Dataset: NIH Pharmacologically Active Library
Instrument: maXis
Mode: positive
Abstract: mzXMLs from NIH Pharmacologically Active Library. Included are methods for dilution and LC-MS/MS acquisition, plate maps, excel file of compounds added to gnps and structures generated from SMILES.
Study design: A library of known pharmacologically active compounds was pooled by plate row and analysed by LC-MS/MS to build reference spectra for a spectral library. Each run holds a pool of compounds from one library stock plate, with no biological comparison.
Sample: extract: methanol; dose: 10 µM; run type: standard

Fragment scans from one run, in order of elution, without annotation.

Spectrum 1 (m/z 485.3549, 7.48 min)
131.0737: 928; 149.0579: 803; 149.1260: 999; 232.1672: 768; 245.2283: 696; 265.0645: 856; 265.0857: 768; 365.2761: 768; 385.2458: 803; 417.2490: 768

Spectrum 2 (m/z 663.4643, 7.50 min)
327.0772: 413; 383.1387: 681; 384.1459: 246; 439.2048: 999; 440.2057: 438; 495.2638: 943; 496.2686: 518; 497.2625: 181; 551.3250: 739; 607.3828: 191

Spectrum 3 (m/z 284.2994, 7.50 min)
102.0928: 999; 142.1584: 350; 148.9485: 385; 171.1012: 343; 185.1166: 556; 192.8799: 399; 197.0996: 378; 208.1006: 314; 210.1281: 613; 212.1338: 321

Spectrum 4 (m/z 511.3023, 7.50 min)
108.0909: 293; 113.0422: 225; 229.1549: 185; 268.9125: 237; 275.1157: 470; 277.1272: 185; 308.8143: 209; 339.0902: 197; 492.4734: 201; 511.2984: 999

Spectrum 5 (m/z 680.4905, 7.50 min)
383.1451: 307; 439.2037: 538; 440.2050: 240; 495.2630: 999; 496.2606: 466; 551.3271: 573; 552.3367: 347; 553.3535: 260; 607.3912: 548; 663.4584: 389

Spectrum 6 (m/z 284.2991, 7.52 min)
110.0218: 288; 143.8196: 288; 150.0460: 298; 184.1028: 319; 185.1264: 580; 196.1145: 439; 198.1394: 324; 199.0201: 282; 212.1454: 298; 284.2958: 999

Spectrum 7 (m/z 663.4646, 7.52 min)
327.0751: 252; 383.1400: 514; 439.2035: 597; 440.2043: 220; 495.2657: 999; 496.2646: 344; 551.3281: 411; 552.3301: 270; 553.3336: 222; 661.4738: 231

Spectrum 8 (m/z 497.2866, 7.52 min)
134.0986: 438; 193.0845: 373; 230.1517: 357; 309.2411: 357; 342.2715: 414; 351.2253: 430; 397.7999: 365; 420.2054: 511; 441.2125: 999; 495.2675: 511

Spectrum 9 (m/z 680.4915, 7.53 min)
321.1698: 168; 327.0825: 487; 383.1375: 283; 384.1321: 210; 439.2021: 999; 495.2658: 714; 496.2699: 353; 551.3295: 881; 552.3208: 207; 607.3829: 652

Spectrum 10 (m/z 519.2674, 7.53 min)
251.1447: 67; 323.3349: 74; 361.1434: 69; 396.3087: 60; 479.2697: 130; 480.2931: 61; 516.4724: 59; 517.2608: 60; 517.3817: 114; 519.2617: 999

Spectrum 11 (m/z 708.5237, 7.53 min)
305.0902: 302; 383.1320: 374; 439.2001: 635; 495.2652: 866; 496.2740: 307; 551.3281: 983; 607.3885: 338; 687.4901: 359; 705.5173: 999; 706.5141: 425

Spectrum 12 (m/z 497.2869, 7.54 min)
118.9428: 239; 121.0970: 249; 123.1204: 263; 142.9926: 258; 239.9646: 234; 385.1595: 536; 425.3372: 283; 439.1949: 234; 441.2184: 999; 495.2597: 853

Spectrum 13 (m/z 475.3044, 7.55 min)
184.8985: 74; 251.0462: 999; 252.0519: 220; 289.0990: 84; 307.1075: 906; 308.1112: 144; 345.1603: 144; 363.1727: 369; 364.1682: 139; 401.2164: 108

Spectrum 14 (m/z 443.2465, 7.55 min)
105.0018: 94; 142.0196: 55; 170.0488: 49; 171.0572: 176; 172.0622: 73; 203.0309: 999; 204.0332: 88; 205.0276: 118; 257.0383: 186; 275.0508: 53

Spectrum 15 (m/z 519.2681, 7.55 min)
124.9313: 54; 395.7345: 57; 401.2171: 73; 479.2685: 534; 480.2753: 208; 481.2675: 65; 499.9304: 59; 503.2290: 55; 517.3754: 61; 519.2607: 999

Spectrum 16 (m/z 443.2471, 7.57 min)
105.0011: 83; 142.0178: 46; 170.0511: 48; 171.0595: 142; 202.0256: 45; 203.0311: 999; 204.0324: 112; 205.0276: 47; 257.0405: 72; 275.0519: 42

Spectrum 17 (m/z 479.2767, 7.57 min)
91.0527: 70; 129.9800: 79; 146.0529: 63; 154.0710: 70; 157.9790: 74; 251.0524: 128; 253.0585: 70; 256.2455: 63; 308.1110: 135; 479.2701: 999

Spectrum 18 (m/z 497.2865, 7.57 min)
155.0360: 286; 181.1131: 337; 192.0130: 299; 235.0540: 293; 247.2021: 337; 309.1229: 312; 365.2419: 312; 441.2144: 999; 481.3583: 280; 495.2439: 305

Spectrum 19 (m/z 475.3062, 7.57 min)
155.9244: 69; 234.1608: 76; 251.0467: 999; 252.0505: 283; 307.1087: 651; 308.1113: 236; 345.1610: 98; 363.1722: 455; 364.1722: 115; 473.3485: 70

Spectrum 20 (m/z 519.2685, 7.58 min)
201.8605: 300; 211.9803: 284; 232.1399: 262; 250.2719: 317; 251.0345: 382; 251.0565: 306; 256.2646: 328; 315.0185: 278; 479.2673: 999; 480.2719: 922

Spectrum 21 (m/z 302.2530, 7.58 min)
91.0575: 383; 98.1284: 207; 150.0924: 211; 174.0910: 207; 176.0413: 199; 212.2356: 285; 246.1824: 219; 275.1199: 215; 286.2163: 999; 287.2253: 535

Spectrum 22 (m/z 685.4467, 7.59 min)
264.1819: 491; 389.2558: 608; 428.3478: 581; 519.2581: 808; 520.2649: 872; 553.3321: 508; 586.4227: 508; 612.9249: 581; 624.3899: 554; 683.4390: 999

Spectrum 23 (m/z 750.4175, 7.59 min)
416.2093: 74; 654.3160: 70; 693.3506: 130; 694.3530: 123; 695.3558: 166; 696.3559: 150; 709.3831: 999; 710.3813: 435; 711.3845: 413; 712.3862: 229

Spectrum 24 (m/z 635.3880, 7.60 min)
159.0742: 366; 177.0876: 443; 205.0849: 469; 233.0919: 505; 251.0918: 999; 252.1049: 412; 269.1009: 355; 575.3399: 556; 632.4307: 463; 635.3791: 844

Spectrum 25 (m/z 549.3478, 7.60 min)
107.0899: 290; 167.0617: 280; 177.0966: 290; 179.0719: 428; 225.0726: 640; 334.8673: 285; 437.2213: 664; 489.3168: 300; 542.8827: 285; 549.3405: 999

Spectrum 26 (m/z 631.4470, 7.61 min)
137.0605: 254; 139.0788: 504; 178.1497: 269; 184.8853: 283; 187.0753: 561; 242.2178: 292; 251.0930: 999; 284.1526: 311; 502.1096: 297; 628.0805: 297

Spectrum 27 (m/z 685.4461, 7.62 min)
117.0899: 20; 184.8878: 21; 331.2094: 18; 497.2527: 19; 519.2576: 36; 584.3275: 19; 639.4083: 20; 682.4389: 21; 683.4247: 33; 685.4379: 999

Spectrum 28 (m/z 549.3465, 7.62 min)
133.0636: 292; 161.0596: 498; 189.0499: 565; 208.0645: 355; 225.0778: 498; 226.0810: 517; 433.2551: 324; 437.2149: 336; 489.3151: 430; 549.3402: 999

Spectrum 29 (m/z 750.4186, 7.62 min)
215.0660: 70; 251.0887: 67; 269.0858: 62; 519.2554: 52; 693.3389: 96; 695.3458: 104; 709.3773: 999; 710.3910: 435; 711.3773: 321; 712.3807: 197

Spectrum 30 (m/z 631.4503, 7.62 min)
159.0816: 224; 205.0827: 218; 227.0374: 180; 233.0802: 254; 244.1014: 176; 251.0940: 473; 290.1355: 188; 572.3903: 251; 572.4534: 174; 631.4445: 999
